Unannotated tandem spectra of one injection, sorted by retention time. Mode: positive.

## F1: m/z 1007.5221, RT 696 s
171.077:0.01;268.134:0.02;311.173:0.01;325.152:0.01;339.172:0.02;341.181:0.01;
396.218:0.02;398.206:0.01;410.244:0.02;438.229:0.06;481.246:0.02;495.256:0.03;
509.235:0.13;566.258:0.02;580.312:0.07;584.304:0.04;594.301:0.01;608.306:0.27;
609.321:0.01;647.323:0.05;665.329:0.18;681.355:0.38;736.391:0.02;736.424:0.01;
738.381:0.02;762.379:0.01;764.396:0.14;793.429:0.02;821.419:0.07;821.466:0.01;
851.427:1.00;852.409:0.03;852.446:0.04;989.478:0.01;989.526:0.01;1007.517:0.34

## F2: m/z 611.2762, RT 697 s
70.068:0.09;86.061:0.11;129.098:0.09;171.079:0.17;183.150:0.08;223.082:0.08;
223.089:0.13;243.132:0.10;266.996:0.16;268.130:0.15;269.137:0.16;282.050:0.09;
337.148:0.25;355.042:0.11;412.223:0.17;414.216:0.20;442.212:0.07;448.185:0.21;
480.247:0.10;506.243:0.10;509.220:0.08;509.264:0.15;511.264:0.13;514.251:0.10;
527.244:0.08;530.170:0.08;533.251:0.10;535.276:0.17;536.233:0.16;539.235:0.10;
569.260:0.24;583.285:0.15;592.271:0.22;593.271:0.14;593.304:0.11;611.283:1.00

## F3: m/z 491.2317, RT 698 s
86.068:0.05;143.077:0.04;169.134:0.05;171.073:0.24;173.092:0.13;174.093:0.07;
177.103:0.10;181.087:0.15;183.106:0.09;226.122:0.05;227.141:0.06;229.055:0.05;
229.107:0.13;229.138:0.06;243.131:0.04;245.112:0.08;249.128:0.04;260.118:0.04;
263.132:0.04;263.149:0.07;265.114:0.23;269.134:0.06;286.139:1.00;287.141:0.81;
287.157:0.16;289.160:0.06;299.166:0.06;318.138:0.08;392.167:0.12;396.206:0.13;
397.217:0.10;415.182:0.16;415.201:0.05;467.208:0.05;467.237:0.07;491.228:0.21

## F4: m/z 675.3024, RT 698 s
70.069:0.17;155.085:0.35;187.107:1.00;244.128:0.66;323.153:0.18;355.173:0.30;
380.187:0.25;412.224:0.23;420.178:0.19;420.242:0.18;438.188:0.24;456.187:0.15;
473.216:0.28;477.260:0.25;483.191:0.27;486.224:0.22;564.287:0.14;566.305:0.38;
576.285:0.14;586.243:0.24;589.247:0.14;599.746:0.14;603.324:0.14;605.294:0.14;
612.211:0.18;612.302:0.14;623.260:0.14;628.276:0.25;630.253:0.36;657.181:0.15;
657.803:0.15;663.302:0.30;663.351:0.70;672.331:0.15;675.312:0.36

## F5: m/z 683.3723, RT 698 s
169.135:0.02;171.076:0.04;197.127:0.01;229.154:0.01;237.083:0.02;265.083:0.03;
268.127:0.01;286.102:0.02;327.164:0.02;339.205:0.10;341.177:0.01;343.197:0.08;
367.197:0.14;396.217:0.02;400.232:0.01;414.235:0.02;424.222:0.07;440.255:0.02;
442.238:0.01;456.208:0.01;495.238:0.01;508.766:0.01;511.601:0.01;513.268:1.00;
537.289:0.01;537.320:0.02;641.296:0.02;683.377:0.07

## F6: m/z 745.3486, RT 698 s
147.078:0.10;155.080:0.47;171.080:0.49;189.089:0.44;225.132:0.24;244.135:0.50;
269.128:0.40;270.115:0.40;286.140:0.27;286.155:0.27;344.157:0.15;357.181:0.46;
381.167:0.31;385.231:0.47;417.203:0.66;418.199:0.16;420.185:0.66;429.167:0.50;
442.211:0.34;467.254:0.52;528.263:0.37;554.259:0.57;555.117:0.19;585.258:0.39;
627.324:0.40;704.385:0.43;724.332:0.87;745.351:1.00

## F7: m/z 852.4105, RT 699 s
244.128:0.18;268.134:0.19;269.125:0.10;353.214:0.10;396.216:0.20;408.219:0.11;
410.251:0.11;414.208:0.38;415.181:0.12;511.248:0.66;511.288:0.15;512.245:0.19;
512.261:0.18;535.243:0.11;578.221:0.10;581.218:0.11;608.294:0.38;609.299:0.10;
625.265:0.22;665.342:0.10;666.310:0.18;681.325:0.21;695.282:0.10;737.302:0.14;
778.347:0.17;778.392:0.32;779.374:0.17;779.407:0.28;780.322:0.13;824.393:0.11;
833.379:0.13;834.344:0.15;834.391:0.11;835.389:0.11;836.404:0.30;852.407:1.00

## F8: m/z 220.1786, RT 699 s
128.026:0.01;131.953:0.02;132.985:0.01;145.963:0.01;157.116:0.01;174.057:0.01;
174.093:0.01;175.090:0.01;175.980:0.01;192.131:0.01;202.089:0.01;202.115:0.01;
204.146:0.02;205.090:0.01;205.158:0.34;220.180:1.00

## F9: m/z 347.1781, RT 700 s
96.079:0.03;102.090:0.11;120.092:0.01;123.118:0.01;124.114:0.04;140.150:0.02;
147.074:0.09;152.144:0.07;154.161:0.02;170.155:0.02;184.170:0.05;187.143:0.06;
188.144:0.14;189.132:0.10;215.123:0.01;215.147:0.02;216.140:0.03;216.151:0.02;
235.124:0.03;242.138:0.07;243.091:0.03;245.136:0.02;270.171:1.00;286.173:0.07;
301.073:0.03;311.152:0.05;329.118:0.03;329.147:0.04;329.176:0.05;347.180:0.49

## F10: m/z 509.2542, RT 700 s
60.047:0.02;70.067:0.10;86.063:0.11;87.067:0.14;101.071:0.12;127.085:0.08;
171.072:0.09;244.170:0.07;244.185:0.11;263.137:0.31;286.104:0.41;287.099:0.12;
287.121:0.04;302.189:0.17;414.237:0.34;415.231:0.19;415.264:0.05;445.213:0.16;
445.226:0.15;473.227:0.10;481.239:0.16;481.307:0.05;491.174:0.21;509.254:1.00

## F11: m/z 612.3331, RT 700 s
70.067:0.04;155.081:0.04;181.095:0.04;199.105:0.03;229.155:0.19;238.115:0.03;
256.130:0.07;286.179:0.13;309.152:0.08;312.179:0.03;327.171:0.07;353.183:0.09;
366.162:0.04;366.181:0.10;366.196:0.04;369.213:0.04;384.187:0.20;384.203:0.08;
414.202:0.03;422.227:0.05;426.215:0.03;442.223:0.03;463.229:0.04;466.263:0.15;
481.231:0.03;481.253:0.03;484.279:0.37;519.753:0.08;535.263:0.04;541.302:0.11;
576.337:0.03;584.289:0.03;594.320:0.14;594.346:0.05;594.361:0.04;612.331:1.00

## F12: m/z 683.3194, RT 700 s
155.083:0.02;169.135:0.03;171.078:0.03;187.105:0.02;197.127:0.03;229.158:0.02;
237.085:0.06;268.125:0.03;339.205:0.10;343.197:0.10;367.202:0.15;396.219:0.02;
396.233:0.02;399.204:0.02;400.214:0.02;414.241:0.03;415.248:0.02;424.221:0.04;
424.242:0.02;437.206:0.03;442.246:0.02;455.223:0.04;508.759:0.05;509.257:0.06;
509.752:0.02;511.246:0.02;513.265:1.00;517.254:0.03;537.316:0.02;541.304:0.05;
552.253:0.02;647.308:0.02;665.293:0.03;665.347:0.02;679.342:0.02;683.327:0.04

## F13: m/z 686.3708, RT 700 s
70.067:0.18;143.079:0.14;155.082:0.25;169.133:0.20;171.077:0.48;226.121:0.24;
242.114:0.38;244.130:0.56;268.133:0.17;301.152:0.56;318.133:0.54;339.165:0.17;
339.202:0.64;341.259:0.14;367.203:0.47;396.222:0.25;412.186:0.34;424.221:0.59;
455.226:0.16;483.223:0.20;495.228:0.23;497.270:0.26;509.236:0.29;552.263:0.33;
566.262:0.15;570.251:0.16;580.269:0.23;580.306:0.20;584.297:0.28;608.292:0.19;
608.318:0.16;665.324:0.89;666.331:0.19;667.345:1.00;668.343:0.26;668.463:0.17

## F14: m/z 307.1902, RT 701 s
70.067:0.03;81.077:0.01;90.055:0.01;116.070:0.02;123.118:0.08;123.128:0.02;
130.088:0.17;137.060:0.01;140.142:0.03;143.097:0.06;145.049:0.12;171.064:0.02;
173.009:0.01;173.026:0.02;173.095:0.05;194.071:0.03;197.112:0.03;202.108:0.31;
203.113:0.05;207.137:0.15;215.066:0.01;219.040:0.08;219.129:0.04;219.161:0.03;
228.128:0.03;243.117:0.03;243.146:0.07;245.158:0.01;249.126:0.05;261.165:0.09;
271.171:0.01;284.183:0.03;307.190:1.00

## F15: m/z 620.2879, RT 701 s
70.066:0.16;171.075:0.16;189.086:0.13;211.113:0.14;226.132:0.48;242.109:0.34;
244.118:0.15;260.133:0.20;268.132:0.20;285.164:0.33;311.149:0.13;360.189:0.18;
376.161:0.14;391.187:0.19;397.200:0.15;398.189:0.19;438.185:0.10;452.222:0.16;
463.700:0.10;469.221:0.11;471.240:0.21;483.261:0.21;493.240:0.22;509.257:0.22;
511.296:0.22;527.717:0.20;527.739:0.31;537.274:0.11;538.303:0.17;549.224:0.11;
549.248:0.17;556.743:0.17;579.204:0.12;582.249:0.18;605.613:0.24;620.291:1.00

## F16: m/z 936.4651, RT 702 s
171.074:0.04;268.130:0.04;318.135:0.11;339.176:0.05;424.220:0.04;438.198:0.06;
438.234:0.11;481.256:0.04;509.227:0.11;509.251:0.05;568.291:0.03;580.310:0.14;
608.301:0.31;610.299:0.08;610.321:0.21;610.347:0.05;637.331:0.05;665.337:0.10;
665.363:0.03;667.343:0.13;705.329:0.04;722.362:0.04;764.391:0.07;774.362:0.03;
778.351:0.05;778.380:0.04;779.363:0.04;780.394:1.00;781.390:0.03;821.410:0.09;
821.462:0.05;835.409:0.05;908.479:0.05;917.382:0.04;918.433:0.05;936.470:0.45

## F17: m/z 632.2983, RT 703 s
70.067:0.78;171.078:0.45;242.114:0.50;260.123:0.43;268.131:0.60;313.150:0.45;
325.150:0.52;339.177:0.29;354.188:0.31;357.180:0.61;381.172:0.58;388.170:0.41;
438.196:0.39;439.238:0.28;495.239:0.30;528.254:0.31;535.248:0.65;535.276:0.65;
536.264:0.91;537.233:0.27;548.255:0.31;592.257:0.32;604.259:0.58;614.307:0.33;
618.307:0.33;624.300:1.00;625.291:0.29

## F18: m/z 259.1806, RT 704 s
58.066:0.09;81.072:0.06;84.085:0.12;95.081:0.04;123.118:0.45;124.118:0.10;
129.057:0.07;140.146:0.08;143.092:0.27;145.052:0.16;156.101:0.18;171.125:0.45;
184.138:0.21;184.167:0.08;185.127:0.05;187.116:0.03;189.124:0.05;189.137:0.12;
193.142:0.15;202.109:1.00;203.101:0.04;208.819:0.20;209.147:0.07;212.174:0.13;
227.131:0.19;231.108:0.06;241.107:0.08;243.148:0.07;245.144:0.13;245.160:0.06

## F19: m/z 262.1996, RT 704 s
86.100:0.05;102.057:0.36;102.945:0.04;120.067:0.90;128.106:0.14;129.973:0.07;
130.972:0.05;130.980:0.07;132.107:0.15;139.104:0.06;143.094:0.07;145.969:0.09;
156.100:0.18;158.007:0.21;158.971:0.20;160.016:0.08;164.064:0.11;169.093:0.06;
174.117:0.30;175.025:0.05;187.107:0.05;188.125:0.14;188.982:0.10;202.101:0.17;
204.007:0.22;206.107:0.04;215.975:0.05;216.117:0.30;226.093:0.04;233.194:0.05;
234.111:0.13;234.128:0.04;244.072:0.04;244.098:0.66;244.150:0.04;262.202:1.00

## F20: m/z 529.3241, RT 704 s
70.064:0.02;86.099:0.04;143.081:0.02;171.079:0.13;171.109:0.02;199.179:0.01;
227.170:0.04;227.182:0.02;242.155:0.07;270.163:0.02;288.156:1.00;297.154:0.04;
303.172:0.20;313.213:0.03;341.211:0.06;355.208:0.01;381.158:0.01;401.244:0.02;
511.249:0.03;529.318:0.03;529.330:0.14

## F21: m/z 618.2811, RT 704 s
70.066:0.51;155.089:0.51;171.078:0.54;183.155:0.44;189.093:0.72;228.140:0.40;
244.174:0.43;285.165:0.45;286.098:0.45;286.147:0.73;329.117:0.48;368.164:0.51;
383.170:0.40;386.208:0.41;396.209:0.41;408.183:0.42;414.195:0.50;414.225:0.66;
414.253:1.00;426.236:0.43;436.220:0.57;453.218:0.63;467.190:0.51;470.226:0.45;
493.231:0.59;509.229:0.60;547.226:0.62;555.309:0.74;567.295:0.37;574.745:0.49;
582.331:0.38;590.314:0.43;600.278:0.65;604.286:0.43;608.240:0.58;612.312:0.88

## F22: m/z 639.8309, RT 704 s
86.098:0.06;143.083:0.04;171.076:0.14;183.148:0.06;258.144:0.04;268.131:0.09;
318.132:0.21;339.169:0.08;353.220:0.11;354.221:0.05;381.214:0.11;382.225:0.03;
396.197:0.11;411.730:0.10;412.232:0.21;412.739:0.04;413.211:0.04;415.184:0.64;
438.225:0.12;439.239:0.06;440.744:0.04;472.212:0.07;481.282:0.18;496.769:0.28;
497.268:0.87;497.769:0.22;507.217:0.05;509.264:0.26;525.246:0.07;555.288:0.33;
556.290:0.13;585.256:1.00;612.314:0.58;613.313:0.50;614.320:0.03

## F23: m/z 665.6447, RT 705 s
70.068:0.51;159.079:0.22;203.104:0.67;268.129:0.42;268.143:0.26;300.150:0.39;
300.162:0.58;402.169:0.35;408.697:0.28;422.214:0.34;428.164:0.28;438.204:0.26;
438.215:0.24;469.211:0.19;478.246:0.20;481.204:0.30;507.258:0.37;535.250:0.82;
536.284:0.24;549.282:0.28;550.265:0.22;552.250:0.59;567.286:1.00;568.274:0.22;
592.284:0.51;609.250:0.24;609.263:0.23;624.301:0.40;627.279:0.30;632.292:0.26;
657.313:0.31

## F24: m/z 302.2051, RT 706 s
75.057:0.03;86.097:0.11;102.091:0.02;123.116:0.03;130.068:0.03;132.098:0.01;
132.108:0.08;143.119:1.00;162.075:0.02;168.062:0.02;171.113:0.58;189.092:0.01;
189.118:0.05;198.130:0.01;202.106:0.12;214.104:0.03;239.168:0.01;239.181:0.01;
240.075:0.04;256.108:0.01;261.135:0.03;266.128:0.02;267.090:0.03;284.063:0.05;
284.117:0.41;284.164:0.05;284.211:0.01

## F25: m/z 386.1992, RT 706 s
70.063:0.03;70.071:0.05;101.082:0.03;171.120:0.12;187.107:0.16;189.077:0.04;
223.147:0.18;229.156:1.00;230.156:0.82;286.195:0.10;287.177:0.10;287.191:0.10;
294.122:0.05;328.068:0.11;328.208:0.19;328.240:0.11;368.188:0.23

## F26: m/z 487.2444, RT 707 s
70.065:0.05;86.059:0.03;86.097:0.06;120.076:0.03;181.129:0.03;187.126:0.02;
189.087:0.19;197.130:0.02;202.114:0.02;209.103:0.02;215.120:0.04;215.150:0.02;
225.123:0.07;227.078:0.02;227.092:0.01;227.142:0.18;229.149:0.05;233.123:0.05;
245.115:0.92;245.168:0.02;249.120:0.03;256.995:0.03;257.169:0.03;261.127:1.00;
299.135:0.02;299.171:0.02;302.042:0.05;316.047:0.03;358.187:0.03;400.190:0.05;
412.209:0.03;415.210:0.02;425.515:0.02;469.204:0.03;477.202:0.03;485.269:0.04

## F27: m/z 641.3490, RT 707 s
143.083:0.05;171.076:0.16;172.080:0.05;226.118:0.05;268.133:0.12;285.163:0.05;
318.132:0.25;319.133:0.17;320.137:0.08;339.171:0.12;340.171:0.07;396.184:0.07;
396.204:0.06;397.198:0.07;398.201:0.06;413.224:0.07;415.185:0.73;416.189:0.60;
417.187:0.25;439.201:0.06;472.207:0.05;481.287:0.18;482.289:0.17;483.283:0.09;
498.263:0.08;498.776:0.06;509.278:0.27;510.282:0.28;511.259:0.06;511.286:0.06;
526.225:0.06;567.293:0.05;583.261:0.05;585.255:0.94;586.260:1.00;587.260:0.63

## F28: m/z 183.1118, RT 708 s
86.097:0.02;97.968:0.04;98.097:0.02;98.985:0.08;105.035:0.08;127.011:0.03;
127.051:0.01;127.124:0.20;137.057:0.05;137.961:0.01;138.968:0.01;141.068:0.02;
141.937:0.01;141.959:0.11;155.046:0.08;155.057:0.05;155.072:0.01;155.118:0.82;
165.058:0.02;183.114:1.00

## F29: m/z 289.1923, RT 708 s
57.074:0.05;81.074:0.06;85.064:0.05;123.117:0.32;124.114:0.10;131.069:0.11;
143.093:0.16;144.099:0.05;145.045:0.17;145.053:0.10;156.104:0.09;169.104:0.06;
184.092:0.06;193.136:0.12;201.201:0.06;202.107:1.00;203.098:0.07;203.110:0.37;
243.146:0.32;243.164:0.13;244.156:0.19;245.137:0.05;245.154:0.12;246.146:0.05;
257.165:0.11;261.114:0.12;263.924:0.14;264.171:0.19;265.161:0.06;265.826:0.06;
271.165:0.08;284.190:0.22

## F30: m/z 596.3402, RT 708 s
70.069:0.01;127.088:0.02;155.081:0.08;169.130:0.02;197.127:0.05;212.100:0.02;
222.158:0.02;226.157:0.02;240.164:0.01;240.176:0.03;250.153:0.04;254.153:0.08;
261.129:0.01;268.164:0.03;272.163:0.24;280.174:0.01;297.190:0.06;311.173:0.03;
322.224:0.01;325.189:0.06;329.178:0.31;339.240:0.03;394.244:0.04;422.251:0.02;
429.510:0.01;434.254:0.01;442.293:0.02;493.311:0.09;493.351:0.01;503.292:0.01;
521.262:0.01;521.313:0.22;539.311:0.03;539.345:0.01;561.324:0.01;596.338:1.00

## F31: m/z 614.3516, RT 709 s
72.082:0.02;129.103:0.04;157.097:0.04;171.114:0.03;174.122:0.04;189.087:0.38;
197.164:0.06;211.146:0.05;214.118:0.03;225.159:0.13;228.136:0.06;256.163:0.05;
270.183:0.04;282.175:0.03;282.193:0.02;285.192:0.07;299.209:0.24;302.166:0.03;
313.186:0.39;324.230:0.17;327.203:0.52;341.259:0.02;353.254:0.02;359.198:0.02;
380.262:0.03;381.248:0.17;397.249:0.03;398.278:1.00;408.260:0.06;426.272:0.74;
440.245:0.02;458.261:0.03;458.277:0.03;511.319:0.03;599.401:0.03;614.344:0.06

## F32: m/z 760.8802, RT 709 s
166.052:0.23;173.061:0.29;187.109:0.55;240.144:0.93;261.125:0.29;300.127:0.31;
301.125:0.31;312.160:0.35;324.228:0.32;353.206:0.33;353.229:0.25;379.179:0.26;
416.137:1.00;425.211:0.37;438.219:0.75;442.249:0.37;456.231:0.38;465.209:0.29;
483.210:0.59;495.266:0.60;496.767:0.50;497.262:0.30;501.100:0.70;501.204:0.50;
501.233:0.80;501.266:0.30;529.234:0.92;530.211:0.31;555.286:0.42;574.155:0.53;
612.302:0.72;612.319:0.44;612.336:0.22;613.305:0.55;725.387:0.48;740.311:0.36

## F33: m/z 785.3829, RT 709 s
155.080:0.68;169.095:0.39;169.137:0.30;171.075:0.30;226.118:0.44;226.142:0.66;
244.124:0.81;261.130:0.33;266.145:0.37;301.158:1.00;311.167:0.38;312.173:0.31;
323.211:0.48;324.164:0.64;351.202:0.93;368.187:0.34;380.217:0.49;398.229:0.30;
406.211:0.31;408.214:0.82;410.203:0.36;426.247:0.31;439.222:0.40;467.213:0.55;
515.229:0.34;553.266:0.48;564.296:0.78;613.314:0.50;619.299:0.44;642.304:0.51;
651.366:0.45;652.345:0.71;655.283:0.55;670.341:0.65;735.347:0.41;785.385:0.39

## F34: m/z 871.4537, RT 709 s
189.088:0.13;244.140:0.08;254.110:0.08;272.128:0.10;325.150:0.10;343.168:0.09;
372.237:0.08;382.170:0.08;382.197:0.12;400.189:0.23;412.256:0.13;417.219:0.15;
485.269:0.63;495.261:0.32;513.242:0.11;513.270:0.63;513.301:0.08;542.288:0.12;
542.321:0.10;552.258:0.10;552.286:0.34;570.293:0.50;581.340:0.08;638.358:0.19;
639.340:0.11;655.370:1.00;655.430:0.15;665.368:0.80;665.426:0.08;683.345:0.33;
683.376:0.93;683.420:0.12;683.442:0.08;701.334:0.43;701.380:0.08;701.391:0.17

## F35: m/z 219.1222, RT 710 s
120.081:1.00;128.059:0.02;146.096:0.13;173.012:0.02;174.092:0.17;191.119:0.62;
203.140:0.04

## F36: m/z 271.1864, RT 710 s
57.073:0.06;81.073:0.09;123.116:0.45;124.119:0.13;143.091:0.28;144.055:0.10;
145.049:0.19;155.119:0.18;183.046:0.29;183.107:0.16;183.120:0.17;184.133:0.13;
190.125:0.08;193.141:0.13;202.109:1.00;203.110:0.08;227.141:0.23;228.142:0.07;
229.086:0.07;229.214:0.15;234.142:0.07;234.185:0.18;235.142:0.06;243.143:0.16;
245.144:0.14;258.163:0.11;261.125:0.20

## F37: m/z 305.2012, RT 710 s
57.078:0.02;62.064:0.05;81.073:0.08;85.068:0.19;102.092:0.12;123.118:0.45;
140.145:0.06;143.095:0.25;145.050:0.08;189.077:0.03;189.134:0.13;193.140:0.57;
202.111:0.89;203.109:0.13;228.125:0.11;245.138:0.15;245.156:0.15;246.133:1.00;
265.160:0.15;265.180:0.11;271.842:0.46;271.857:0.12;272.179:0.15;286.179:0.12;
287.144:0.04;288.128:0.04;302.198:0.81;303.198:0.20;305.201:0.85

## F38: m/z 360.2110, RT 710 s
86.095:0.16;132.102:0.11;156.105:0.03;183.113:0.09;183.123:0.03;184.095:0.01;
201.126:0.82;212.088:0.08;217.135:0.02;227.113:0.03;229.118:1.00;245.123:0.03;
247.129:0.67;247.144:0.13;256.995:0.08;263.142:0.02;271.266:0.05;286.040:0.04;
296.189:0.11;314.028:0.11;314.046:0.13;360.210:0.59

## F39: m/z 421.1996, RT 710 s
70.067:0.06;127.082:0.01;131.082:0.02;155.079:0.02;155.090:0.01;166.088:0.02;
217.133:0.04;256.129:0.09;261.126:0.01;263.139:1.00;266.163:0.01;274.144:0.03;
284.155:0.01;291.127:0.03;291.169:0.01;314.168:0.02;315.042:0.03;317.037:0.02;
317.044:0.01;319.060:0.01;319.157:0.02;320.161:0.13;329.099:0.11;329.112:0.04;
332.024:0.01;333.054:0.02;345.087:0.04;357.029:0.02;357.213:0.01;363.043:0.02;
375.201:0.01;403.148:0.02;403.190:0.08;403.225:0.04;421.198:0.10

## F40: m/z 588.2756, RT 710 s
86.059:0.04;120.079:0.06;143.088:0.13;171.076:0.14;189.085:0.06;210.091:0.05;
224.093:0.07;260.124:1.00;261.125:0.05;268.136:0.09;273.124:0.04;339.173:0.06;
346.156:0.05;346.166:0.05;370.104:0.09;396.202:0.10;401.189:0.04;407.210:0.04;
417.211:0.07;420.178:0.06;422.202:0.07;438.242:0.09;439.246:0.08;467.175:0.05;
479.212:0.04;497.273:0.05;498.249:0.05;519.247:0.05;536.244:0.08;536.266:0.05;
542.128:0.17;557.767:0.05;565.265:0.07;565.275:0.09;570.264:0.05;588.282:0.15

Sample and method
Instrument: TripleTOF 5600
Study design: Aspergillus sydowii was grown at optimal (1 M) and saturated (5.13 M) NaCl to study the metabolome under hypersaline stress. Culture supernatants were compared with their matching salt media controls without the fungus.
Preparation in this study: Cell-free supernatant lyophilized, extracted with cold acetone, resuspended in water:acetonitrile 95:5. Phenyl-Hexyl nanoLC, TripleTOF 5600+ ESI positive, data-dependent acquisition.
Method: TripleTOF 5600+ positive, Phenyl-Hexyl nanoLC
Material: culture medium
Run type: medium control
Treatment: 1 M NaCl (optimal)
Project: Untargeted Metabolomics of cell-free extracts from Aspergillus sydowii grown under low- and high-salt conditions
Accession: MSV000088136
